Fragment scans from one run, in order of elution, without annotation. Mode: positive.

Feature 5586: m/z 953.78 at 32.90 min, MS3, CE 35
796.2687 100
787.3556 26
788.0316 16
897.5700 13
783.9248 10
935.8137 8
767.2554 8
853.2430 8
855.1104 7
640.3724 7

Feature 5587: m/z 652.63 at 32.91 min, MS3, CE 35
544.0593 100
638.5629 11
545.0344 9
577.1121 9
637.6714 6
645.4748 6
601.5108 5
599.5717 5
641.3027 4
565.6105 4

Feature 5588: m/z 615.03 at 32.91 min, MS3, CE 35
605.2290 100
544.3314 85
603.5694 46
526.2786 14
598.0497 14
347.5141 7
529.5317 5

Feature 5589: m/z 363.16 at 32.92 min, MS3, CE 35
289.1707 100
263.2796 46
245.1091 42
345.3118 27
215.0788 24
346.2031 14
171.1544 10
290.0684 9
89.2019 4

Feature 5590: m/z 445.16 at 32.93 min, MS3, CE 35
427.2786 100
345.0812 95
371.1843 41
289.2421 25
431.5359 18
389.2902 17
290.2197 14
327.2242 12
426.1921 11
252.9428 10

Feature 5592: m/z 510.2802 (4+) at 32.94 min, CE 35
636.3466 100
630.3892 13
796.2679 9
598.7172 7
1948.6503 4
1990.4816 4
1979.3635 4
501.6582 3

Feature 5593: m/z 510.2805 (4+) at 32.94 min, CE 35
636.2884 100
630.2526 15
598.6086 9
1992.1848 9
1989.7302 8
796.0714 8
501.6755 7
1896.6644 5
796.6906 5
1966.5198 4

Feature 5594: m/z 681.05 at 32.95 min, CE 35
644.9351 100
636.3986 84
640.5781 60
630.2864 22
669.4576 20
444.3467 17
630.9828 17
637.2950 16
641.2512 14
672.1115 13

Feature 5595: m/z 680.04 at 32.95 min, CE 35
636.3741 100
627.0524 62
630.3662 55
640.3867 50
644.6589 31
668.8289 23
316.0095 21
665.5318 20
625.8480 19
598.4625 19

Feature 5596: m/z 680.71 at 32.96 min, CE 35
644.9990 100
636.4826 97
640.7881 57
630.6050 50
640.1260 35
626.9437 33
668.7928 32
662.8666 30
627.7264 24
621.0174 21

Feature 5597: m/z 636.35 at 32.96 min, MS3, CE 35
531.1711 100
568.9124 52
627.1788 43
621.2975 29
316.1149 23
624.3257 21
531.9630 11
598.4996 10
203.0110 10
586.6969 10

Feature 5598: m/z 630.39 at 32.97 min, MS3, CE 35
586.8845 100
525.5567 72
557.2056 55
618.8675 48
563.1394 42
554.6462 33
621.0494 31
315.9857 30
343.8583 29
592.9283 27

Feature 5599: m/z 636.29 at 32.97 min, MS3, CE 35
568.9213 100
531.1290 73
626.9986 22
316.1980 13
620.8927 12
562.5465 12
202.9207 12
624.8635 11
555.3419 9
586.3034 7

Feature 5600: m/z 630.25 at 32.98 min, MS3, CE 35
525.2750 100
562.8943 69
565.3536 55
620.9948 55
492.7247 34
569.4033 33
549.4940 29
554.5687 23
592.9654 20
271.0916 19

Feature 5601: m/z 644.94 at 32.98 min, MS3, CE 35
636.2538 100
570.1317 13
606.5388 13
609.3582 10
631.6370 9
612.3058 8
632.4725 6
630.1160 5
231.0648 4
534.5941 4

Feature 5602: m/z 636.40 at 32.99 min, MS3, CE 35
531.3894 100
569.4572 99
532.5255 85
270.9704 52
508.5004 22

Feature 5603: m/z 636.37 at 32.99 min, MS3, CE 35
620.7058 100
526.2202 67
624.3891 60
621.4731 53

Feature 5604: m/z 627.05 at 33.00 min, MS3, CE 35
316.2772 100
559.3195 66
522.1987 59
547.8071 46
598.2837 31
523.2255 28
518.5579 20

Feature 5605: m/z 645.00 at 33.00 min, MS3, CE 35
636.5643 100
635.9138 50
632.0522 42
579.2019 23
638.4362 11
612.3978 8
607.8650 6
629.8012 3

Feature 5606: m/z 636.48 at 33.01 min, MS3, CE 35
531.8566 100
626.9010 92
531.0409 88
568.7880 86
563.4265 70
624.5978 32
550.5569 27
569.7403 19
549.0823 10

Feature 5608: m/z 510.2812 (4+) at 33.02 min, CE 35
636.2861 100
630.3494 19
796.2706 10
501.7263 7
598.6134 7
571.6984 7
1998.0778 5
1962.2479 4
1957.4269 4
503.5983 4

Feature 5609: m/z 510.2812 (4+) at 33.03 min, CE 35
636.3644 100
630.3920 18
796.2224 11
1994.1537 10
503.6274 8
598.5934 8
1991.5642 3
627.0264 3
1973.6903 3
502.1174 3

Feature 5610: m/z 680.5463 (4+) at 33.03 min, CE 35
797.4047 100
859.3057 69
759.1750 60
798.2972 56
1990.0475 50
860.0593 48
644.9120 44
640.9710 38
953.8124 30
1977.4417 29

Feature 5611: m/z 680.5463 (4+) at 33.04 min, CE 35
859.6498 100
797.3408 87
1993.3707 52
797.9705 47
1994.1403 44
759.3598 44
640.7705 32
853.9739 28
953.7971 28
878.4880 27

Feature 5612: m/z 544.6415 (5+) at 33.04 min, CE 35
645.1403 100
640.7700 87
1949.9047 81
644.5182 72
1997.1892 69
598.5342 53
1990.7789 43
1961.4031 38
797.4973 27
516.2104 21

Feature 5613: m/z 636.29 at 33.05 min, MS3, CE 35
531.1679 100
568.9910 79
626.9736 73
316.2202 28
624.2402 21
621.7331 16
592.5228 15
599.1757 12
591.5583 10
202.9902 9

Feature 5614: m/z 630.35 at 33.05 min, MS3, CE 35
592.4703 100
621.0493 90
569.6586 79
563.0338 66
519.4072 64
593.6141 59
615.7451 49
555.5261 33
316.1910 31
525.6039 24

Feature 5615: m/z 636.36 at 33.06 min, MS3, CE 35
531.2025 100
568.9032 49
626.9787 36
316.2021 31
620.6094 21
525.1460 18
624.5060 15
621.6179 14
202.9499 10
598.4811 9

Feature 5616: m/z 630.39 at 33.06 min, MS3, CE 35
620.8384 100
316.0524 40
592.7167 34
549.4688 22
570.4820 17
476.0896 15
562.3864 13
203.1025 12
271.0091 11
245.5121 10

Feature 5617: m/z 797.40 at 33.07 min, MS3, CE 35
759.1169 100
753.4620 62
785.9630 52
717.1451 31
785.2972 25
711.2700 24
640.6215 10
782.9126 9
728.7379 8
778.9890 8

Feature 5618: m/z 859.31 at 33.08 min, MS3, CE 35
758.9818 100
847.6122 87
759.6623 69
753.2724 45
848.4430 32
716.7313 18
783.0461 14
841.8544 14
840.2923 10
754.1788 9

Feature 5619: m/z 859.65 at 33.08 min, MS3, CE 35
759.5762 100
758.8008 83
753.4503 71
847.9715 65
815.7053 27
716.9720 27
748.0418 13
690.0596 12
839.5051 12
848.7929 11

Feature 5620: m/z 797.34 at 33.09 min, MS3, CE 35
759.1120 100
753.4652 90
717.2008 32
711.3657 13
785.5178 11
640.6762 11
721.1451 11
747.8102 10
786.2053 9
689.3765 8

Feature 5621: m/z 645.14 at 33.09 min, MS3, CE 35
636.5714 100
635.9515 52
632.0180 42
633.2139 11
608.0112 8
611.8909 8
624.0781 7
548.3647 7
607.3302 6
620.9322 5

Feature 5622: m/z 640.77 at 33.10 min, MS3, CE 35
631.8589 100
629.6808 96
621.1614 31
632.7068 27
625.3392 27
576.8030 24
586.4295 23
616.3150 21
583.6565 21
603.8159 14

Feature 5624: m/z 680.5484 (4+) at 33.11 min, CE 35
797.3879 100
859.4575 90
759.1461 58
644.9099 46
798.1264 37
640.6480 35
853.7675 33
878.5440 27
1940.7335 26
954.2639 26

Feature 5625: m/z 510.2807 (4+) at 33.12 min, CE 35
636.2849 100
630.3450 17
598.5557 10
796.0802 8
1992.3938 5
503.5630 4
1983.5608 3
501.7958 3
1867.7728 3
1986.4603 3

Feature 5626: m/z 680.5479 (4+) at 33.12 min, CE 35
797.3325 100
859.3365 77
798.0731 73
645.0140 63
860.1143 63
1961.0785 57
758.9623 46
640.6746 38
636.7109 31
953.8281 27

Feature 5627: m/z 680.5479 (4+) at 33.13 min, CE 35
1959.6080 100
797.5108 65
859.4642 40
1943.2535 36
1949.8297 27
640.7019 25
758.9991 22
644.9045 22
953.8323 19
853.7611 16

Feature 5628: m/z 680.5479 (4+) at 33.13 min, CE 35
797.3719 100
859.3293 84
860.0749 69
798.1961 64
1991.8314 62
644.9837 58
758.8984 42
1999.9796 35
640.8026 34
954.2659 22

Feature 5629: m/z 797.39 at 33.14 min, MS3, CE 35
758.9019 100
753.2889 81
785.7985 62
759.5324 43
640.5311 39
711.1909 33
782.3386 18
779.9311 14
776.7856 14
717.0322 12

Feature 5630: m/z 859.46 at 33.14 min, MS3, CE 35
847.9327 100
758.9604 90
753.2640 69
759.6181 32
717.3769 31
841.8339 20
815.7590 18
827.9078 14
754.1096 12
777.1383 11

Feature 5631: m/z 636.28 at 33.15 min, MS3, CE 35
531.1935 100
626.9293 42
568.9437 33
621.0651 21
624.4578 21
316.1102 20
203.0054 11
271.1122 11
586.7198 10
555.6446 5

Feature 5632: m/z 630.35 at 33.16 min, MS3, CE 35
525.3636 100
621.1681 79
587.1212 63
598.2244 60
562.9817 41
531.1761 25
427.8082 14
514.4712 11
272.2110 9
315.9642 6

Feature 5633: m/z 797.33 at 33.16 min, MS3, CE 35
759.0344 100
716.7864 78
753.6470 62
753.0305 47
785.8677 43
640.5181 39
759.7584 28
786.5600 22
714.8047 21
780.2816 19

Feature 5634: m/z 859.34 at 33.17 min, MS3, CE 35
847.8849 100
758.8885 70
753.3464 31
839.4108 23
841.8738 20
833.5508 19
717.1407 18
711.8073 17
739.0786 14
815.5882 14

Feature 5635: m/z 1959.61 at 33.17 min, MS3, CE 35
1812.1414 100
1907.3674 82
1933.6934 67
1918.3306 45
1877.1531 44
1954.9053 34
1894.7217 27
1940.9109 23
1947.9011 23
1953.2341 22

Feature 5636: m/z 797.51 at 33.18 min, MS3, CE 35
758.9820 100
753.0748 40
785.7402 27
711.2509 16
640.5134 14
716.8086 11
753.9943 8
747.0858 7
782.5976 7
780.0496 6

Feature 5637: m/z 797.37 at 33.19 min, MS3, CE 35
759.0328 100
753.1513 51
717.1341 47
786.0517 42
759.9214 33
711.5989 31
753.9031 27
785.3557 24
743.8128 16
697.5999 14

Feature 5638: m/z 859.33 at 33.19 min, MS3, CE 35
759.0709 100
848.1072 63
753.3840 34
717.2419 23
809.8607 11
711.4135 11
832.9604 10
815.5369 10
821.2869 10
827.2554 10

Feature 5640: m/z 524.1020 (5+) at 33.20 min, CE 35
583.0003 100
549.9879 74
465.7400 32
620.6828 31
437.4278 23
1941.0046 19
758.4924 17
412.7476 15
1988.3993 15
1980.8744 14

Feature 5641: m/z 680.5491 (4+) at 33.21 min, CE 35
797.3209 100
859.5386 92
1911.4641 65
645.0804 54
759.1094 53
798.0997 40
953.9494 38
640.7076 33
853.6625 25
878.5142 23

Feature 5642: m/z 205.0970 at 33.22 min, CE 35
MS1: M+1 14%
188.0161 100

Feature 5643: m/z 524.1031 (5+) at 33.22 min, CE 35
583.0622 100
550.0332 65
437.4734 28
620.6985 27
465.7811 18
1927.8718 17
758.4265 15
425.9786 15
1944.0925 12
1970.5758 9

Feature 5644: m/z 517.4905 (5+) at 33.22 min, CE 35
577.1325 100
1997.3621 97
622.3220 88
1986.6469 77
1995.5818 49
581.4849 33
1944.5270 26
577.9880 25
481.7167 20
1989.4633 17

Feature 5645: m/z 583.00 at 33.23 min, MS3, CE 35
550.2214 100
571.4391 95
540.2173 54
573.8340 53
539.2582 49
526.1993 40
519.2885 35
511.8144 29
454.2458 27
531.1507 27

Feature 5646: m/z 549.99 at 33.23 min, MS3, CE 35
506.7438 100
538.1002 97
493.3852 60
498.3821 59
501.2707 48
512.5636 43
365.5748 41
488.0188 41
474.7773 39
528.9900 37

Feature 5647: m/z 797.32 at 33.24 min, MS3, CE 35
758.9035 100
753.4573 94
785.6074 62
759.6207 45
711.4488 37
717.0394 31
640.6209 24
787.5544 15
697.7870 14
782.6467 12

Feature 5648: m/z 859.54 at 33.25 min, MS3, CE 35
759.2114 100
847.9965 63
754.0046 61
717.1844 28
753.2907 22
836.4432 17
840.3541 13
821.0822 10
679.2889 7
410.5544 7

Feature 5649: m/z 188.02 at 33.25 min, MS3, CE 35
145.9437 100
144.0787 10

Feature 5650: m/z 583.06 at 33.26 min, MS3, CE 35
519.4024 100
573.7222 94
545.5753 89
526.4380 84
571.0402 79
549.8038 73
567.5419 65
540.2884 45
568.1877 38
571.8237 34

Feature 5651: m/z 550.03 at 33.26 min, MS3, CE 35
538.3939 100
493.3962 29
487.1473 26
540.5500 20
453.7291 16
437.4376 14
535.0470 13
466.0020 11
507.2250 10
541.4089 9

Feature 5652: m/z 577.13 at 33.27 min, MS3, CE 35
279.2080 100
418.0184 97
531.6645 79
547.6709 63
524.7478 48
490.7464 45
532.5021 38
496.0041 28
543.6539 27
504.5659 26

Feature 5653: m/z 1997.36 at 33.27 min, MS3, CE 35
1977.0667 100
1925.2324 96
1942.6506 82
1994.1626 76
1962.3784 69
1951.3774 66
1893.8025 57
1971.5774 46
1905.3857 44
1991.2607 41

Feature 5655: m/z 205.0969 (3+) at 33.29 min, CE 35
187.9871 100

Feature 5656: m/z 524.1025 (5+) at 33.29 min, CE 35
583.0416 100
549.9789 70
437.3757 30
620.7266 24
1982.9952 23
412.6435 17
758.4797 16
425.9680 14
465.7580 14
515.4429 11

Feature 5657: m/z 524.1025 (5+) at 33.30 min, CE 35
583.0502 100
549.9671 62
437.6018 28
1970.6542 27
620.8275 25
465.6838 20
758.5089 18
1852.6036 17
412.7136 16
1973.6937 12

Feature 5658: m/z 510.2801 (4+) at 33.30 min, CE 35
636.4203 100
630.2661 10
796.2723 8
1989.3719 7
598.7333 7
608.8165 6
1904.8723 4
631.0044 4
1969.5813 3
797.0413 3

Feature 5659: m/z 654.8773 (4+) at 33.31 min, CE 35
583.1586 100
620.6029 82
1987.0944 79
1992.0380 66
643.5131 23
815.2675 23
758.5728 23
1990.6151 19
1999.2366 19
701.5727 18

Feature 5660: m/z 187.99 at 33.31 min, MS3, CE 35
145.9685 100
144.0417 10

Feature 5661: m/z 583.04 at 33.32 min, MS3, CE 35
573.6247 100
571.5040 69
544.5168 66
526.3901 60
519.3465 45
539.2955 40
545.1751 39
444.4322 37
365.4099 34
472.6920 33

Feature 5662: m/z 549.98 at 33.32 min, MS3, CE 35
538.2429 100
540.5440 73
526.3440 54
506.6435 47
532.7735 31
507.4067 26
528.8495 23
529.5104 23
512.4589 22
520.5572 19

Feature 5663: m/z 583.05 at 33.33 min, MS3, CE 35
573.8602 100
549.9860 66
571.1813 48
571.8925 41
519.4644 38
539.9634 29
520.6426 23
437.7482 22
501.6276 18
526.1649 17

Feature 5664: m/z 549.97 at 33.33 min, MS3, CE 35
538.0817 100
534.8973 72
487.3919 49
530.1719 39
540.4307 38
493.3770 34
453.9720 31
506.7354 25
507.5336 24
374.0153 24

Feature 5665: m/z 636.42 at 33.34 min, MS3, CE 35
531.2067 100
316.0851 63
627.0173 49
203.0471 48
599.0742 46
569.1732 26
622.1904 21
553.6553 16
624.2170 15
620.7062 10

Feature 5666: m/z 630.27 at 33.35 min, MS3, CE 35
597.6073 100
616.1840 84
598.6618 72
315.9208 61
563.1922 55
486.2692 49
587.4468 37
596.2001 35
452.3533 29
620.8387 22

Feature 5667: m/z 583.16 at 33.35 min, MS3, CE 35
573.6599 100
567.7205 49
549.6848 42
571.3970 40
568.7787 38
553.7598 36
484.1971 32
564.4246 25
519.3014 25
470.1277 23

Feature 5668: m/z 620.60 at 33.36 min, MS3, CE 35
608.9539 100
587.6060 97
611.3843 85
583.0871 31
613.0075 25
606.0883 24
573.6101 21
526.2262 18
566.1641 14
478.5839 12

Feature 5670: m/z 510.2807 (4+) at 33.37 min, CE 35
636.3903 100
608.9323 17
630.3663 16
598.6701 9
456.9231 6
501.7917 6
796.1046 5
796.7436 5
674.5305 3
626.8162 3

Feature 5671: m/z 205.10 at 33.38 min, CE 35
188.0076 100

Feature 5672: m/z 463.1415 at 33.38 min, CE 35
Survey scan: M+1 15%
363.1583 100
445.2196 25
345.2544 24
271.1675 12
389.2445 9
289.0697 6
453.8177 5
364.1303 5

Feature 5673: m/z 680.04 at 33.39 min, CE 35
636.2845 100
608.5450 90
630.1313 44
668.5179 37
631.1603 30
661.6588 28
644.5153 28
609.2186 27
626.8330 26
666.0612 25

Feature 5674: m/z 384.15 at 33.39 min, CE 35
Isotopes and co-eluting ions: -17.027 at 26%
349.1012 100
367.0840 38
365.9821 14
375.1735 6
377.6699 5
248.1898 3

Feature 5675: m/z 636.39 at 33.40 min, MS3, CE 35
531.2520 100
627.0616 39
569.0094 38
316.3157 35
620.9876 21
598.6299 19
271.2993 10
562.5477 9
203.0268 9
624.4550 7

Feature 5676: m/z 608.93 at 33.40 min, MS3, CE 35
453.9487 100
452.6506 97
560.0838 87
496.3550 67
461.5471 61
542.3337 51
596.4556 45
402.8199 44
403.4443 42
473.0281 38

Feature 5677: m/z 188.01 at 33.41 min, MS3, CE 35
146.0071 100
144.0953 11

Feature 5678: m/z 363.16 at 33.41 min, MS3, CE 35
263.1088 100
289.1980 58
345.2796 34
171.1267 14
215.1170 9

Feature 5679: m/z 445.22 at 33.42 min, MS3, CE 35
327.3194 100
345.3353 54
289.2907 53
214.9656 26
427.9963 21
389.5351 16
231.2627 16
366.5958 13
229.7148 11
346.2990 10

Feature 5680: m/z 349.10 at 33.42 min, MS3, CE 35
330.9777 100
231.0699 49
249.0271 19
149.0445 17
175.1490 6
130.7797 3

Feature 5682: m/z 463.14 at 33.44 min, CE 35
363.1710 100
445.3092 44
345.3295 19
271.1614 10
289.1588 9
389.1414 7
364.2506 6

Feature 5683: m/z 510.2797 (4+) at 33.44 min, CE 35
636.3893 100
1943.3182 12
630.6368 9
1996.2858 8
598.6503 8
796.2549 8
609.1180 7
1998.8997 6
1955.9806 5
1990.8074 5

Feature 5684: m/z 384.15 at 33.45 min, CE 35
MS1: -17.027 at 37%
349.1198 100
366.3419 31
373.3047 23
367.2068 21
331.2047 18
358.7870 14
365.3242 12
375.1041 9
318.0751 6
203.1896 5

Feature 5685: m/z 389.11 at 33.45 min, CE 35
289.1089 100
271.0977 33
371.2137 23
290.2352 4

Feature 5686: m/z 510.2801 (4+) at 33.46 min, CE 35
636.4332 100
1913.5768 12
630.3493 12
796.2363 8
598.7602 7
1943.0558 5
608.8882 5
501.8072 4
578.9212 4
1969.3990 3

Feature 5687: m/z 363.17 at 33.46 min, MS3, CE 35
263.1688 100
289.2433 89
345.2824 54
245.1062 21
264.2401 7
189.3184 5
215.0203 4

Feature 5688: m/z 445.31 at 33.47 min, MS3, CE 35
327.2845 100
345.2011 77
389.2547 73
371.2166 70
427.3292 23
271.1376 22
417.2386 20
289.0815 15
253.1659 12
390.2596 8

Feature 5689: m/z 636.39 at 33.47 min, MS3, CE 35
531.2078 100
627.0361 73
568.8749 64
620.7912 42
316.2575 37
624.4545 36
549.5438 29
598.5969 27
203.0327 23
621.6227 23

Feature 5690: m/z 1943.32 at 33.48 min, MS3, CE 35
1882.4033 100
1924.7324 75
1891.6702 55
1862.1125 12
1828.0750 9
1916.2371 9
1191.7390 6
1887.0430 6
1912.3694 4
1913.2239 3

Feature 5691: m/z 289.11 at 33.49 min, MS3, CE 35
188.9984 100
271.1027 71
171.0858 6

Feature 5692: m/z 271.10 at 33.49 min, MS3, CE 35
243.1441 100
252.8731 57

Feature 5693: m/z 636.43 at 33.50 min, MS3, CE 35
531.4879 100
568.7931 60
316.1740 26
569.4243 20
593.1733 19
627.1340 13
202.8363 12
525.2630 12
563.2363 11
618.8250 10

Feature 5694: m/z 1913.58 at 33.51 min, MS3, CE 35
1899.5996 100
1875.9795 59
1871.1128 51
1806.4185 29
1897.0015 27
1887.9062 25
1808.4062 14
1885.5662 13
1237.9656 12
1894.5554 8

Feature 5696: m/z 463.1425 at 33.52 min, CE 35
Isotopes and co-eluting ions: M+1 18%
363.1563 100
445.2766 37
345.2797 14
289.1868 11
389.2154 9
364.3056 6
455.4671 4
271.0336 4
446.3101 3

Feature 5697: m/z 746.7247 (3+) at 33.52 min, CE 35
1929.2059 100
1994.0697 84
835.0250 83
835.7103 80
1988.6779 59
1928.1046 54
1913.7019 47
1967.8088 43
1994.7083 35
570.3876 33

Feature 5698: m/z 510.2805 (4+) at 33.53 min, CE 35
636.2999 100
630.2886 12
1989.3783 11
1949.1799 9
796.2679 8
598.5688 6
1861.6193 5
578.6247 4
501.8597 4
608.8467 3

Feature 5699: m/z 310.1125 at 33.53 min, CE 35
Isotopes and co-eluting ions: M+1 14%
275.0634 100
292.3259 4
292.9870 3

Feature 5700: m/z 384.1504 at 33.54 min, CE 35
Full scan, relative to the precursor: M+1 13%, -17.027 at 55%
349.1777 100
366.9536 80
353.6509 15
366.1842 12
375.2115 8
363.7732 6
348.1621 6
355.9924 5
372.0497 5
231.0661 4

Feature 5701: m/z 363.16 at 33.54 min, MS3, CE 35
263.2589 100
289.1813 56
345.3410 14
189.0773 12
264.1990 11
125.0051 4

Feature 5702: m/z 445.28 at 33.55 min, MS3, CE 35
288.9683 100
345.3055 72
327.3368 53
271.0765 35
253.3376 22
427.2267 20
328.4121 19
371.4226 15
403.5063 14
165.0775 12

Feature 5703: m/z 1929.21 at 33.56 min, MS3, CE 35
1925.5618 100
1597.9688 76
1922.6196 70
1926.1792 47
1826.8452 44
1812.9407 43
1881.2915 35
1877.4666 29
1869.4458 29
1903.7937 27

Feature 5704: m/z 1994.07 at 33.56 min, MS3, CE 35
1988.6482 100
1953.8792 27
1934.4543 15
1945.4524 3
1842.1587 3
1958.0193 3

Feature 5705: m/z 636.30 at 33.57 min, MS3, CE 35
531.2814 100
316.0585 45
569.1457 45
626.9609 38
525.1735 23
620.7021 21
202.8543 13
598.6625 12
624.9274 12
271.1232 11

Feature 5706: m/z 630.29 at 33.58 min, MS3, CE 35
569.5621 100
621.0123 28
592.7067 25
562.9733 24
615.2070 21
622.8358 21
203.1381 20
316.3685 18
525.5726 13
622.0310 6

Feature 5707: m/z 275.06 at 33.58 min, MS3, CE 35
175.0326 100
257.0237 60
229.0897 30
157.0504 6

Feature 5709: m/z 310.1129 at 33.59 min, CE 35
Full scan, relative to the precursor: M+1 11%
275.0607 100
292.9127 7
292.0535 3

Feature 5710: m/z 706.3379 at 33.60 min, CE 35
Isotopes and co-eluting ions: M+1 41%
302.2108 100
682.6869 45
405.0487 39
570.5295 36
377.1031 34
666.3049 25
663.9555 21
691.8884 20
465.3414 19
696.7277 19

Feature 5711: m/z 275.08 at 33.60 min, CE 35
174.9773 100
257.0446 61
229.0625 27
156.9582 4
100.9411 3

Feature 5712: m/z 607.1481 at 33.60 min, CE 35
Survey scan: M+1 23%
315.2161 100
588.3928 46
597.7278 36
589.4036 33
593.5727 28
590.2398 26
595.9953 26
573.1914 20
562.2527 16
592.1161 16

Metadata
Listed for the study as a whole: food metagenome, blank sample
Mass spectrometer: LTQ-FT (Thermo Fisher Scientific)
Sample: organism: food metagenome; food: Bread
Study: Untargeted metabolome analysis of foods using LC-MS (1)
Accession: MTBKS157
